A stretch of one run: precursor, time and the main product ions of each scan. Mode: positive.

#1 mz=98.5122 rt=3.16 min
77.9995	29
87.0041	100
96.0083	64

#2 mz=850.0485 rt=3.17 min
227.9270	13
248.9154	6
250.9043	10
254.9681	5
348.9735	7
359.9404	8
359.9926	6
403.0241	7
543.9557	9
675.9736	7
718.7794	7
807.9982	100
809.0034	23
850.0570	23

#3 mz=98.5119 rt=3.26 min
76.0202	14
78.0049	11
78.0578	7
81.0714	16
87.0044	100
96.0094	56
97.0100	12

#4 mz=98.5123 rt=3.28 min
85.0210	11
87.0039	100
96.0085	76

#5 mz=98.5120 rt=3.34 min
78.0014	17
79.0188	33
82.9949	17
87.0043	100
88.0064	14
95.0281	18
96.0086	73

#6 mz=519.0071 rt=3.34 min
228.0007	17
230.1503	16
260.8678	16
264.0092	16
301.2229	18
361.9701	16
406.0829	17
442.4898	16
451.4859	21
476.0021	19
489.4877	17
498.4973	35
507.4970	100
509.9900	23

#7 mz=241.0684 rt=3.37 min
101.0250	14
129.0553	19
141.9579	27
151.1086	17
154.9747	22
159.0682	21
159.9647	20
160.9938	14
164.9970	15
181.0459	15
190.0890	16
194.0730	14
219.0992	18
241.0717	100

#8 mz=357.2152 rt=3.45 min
81.0666	23
84.0837	15
99.0382	16
123.1200	32
124.1203	18
174.9916	15
190.9796	15
202.1104	21
216.1199	47
221.0351	20
250.1550	100
277.9933	18
319.8407	15
357.2177	71

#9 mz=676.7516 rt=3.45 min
84.0790	20
110.0720	17
173.0930	48
181.1344	20
184.1090	19
201.0878	24
231.0935	16
241.0780	31
242.1605	16
312.9258	20
320.0432	17
557.3918	16
663.3469	21
676.7540	100

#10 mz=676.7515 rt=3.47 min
84.0813	53
86.0966	97
129.0666	66
129.1020	61
131.1177	48
155.0790	37
187.0733	41
241.0808	50
590.5784	40
606.3199	38
614.8466	57
628.5759	41
673.1476	40
676.7476	100

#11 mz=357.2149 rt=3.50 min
99.0430	17
143.0950	40
144.0985	10
163.8358	12
177.0459	12
202.1074	14
215.0634	10
216.1227	18
219.9902	10
250.1564	100
251.1571	19
255.9966	12
355.2312	10
357.2100	39

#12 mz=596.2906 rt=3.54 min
86.0958	19
110.0700	21
127.0826	19
143.1172	27
155.0813	14
213.0880	42
310.1350	30
421.1791	13
536.5927	16
539.5833	96
539.9232	100
540.2570	47
540.5921	31
577.2823	25

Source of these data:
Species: Homo sapiens
Acquired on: maXis 4G
Preparation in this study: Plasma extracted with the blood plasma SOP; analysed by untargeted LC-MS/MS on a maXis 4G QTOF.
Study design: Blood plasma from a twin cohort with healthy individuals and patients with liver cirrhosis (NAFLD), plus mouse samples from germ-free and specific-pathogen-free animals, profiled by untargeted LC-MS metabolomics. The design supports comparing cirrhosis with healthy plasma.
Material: blood plasma
Clinical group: healthy
Data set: Nobel twin study blood plasma
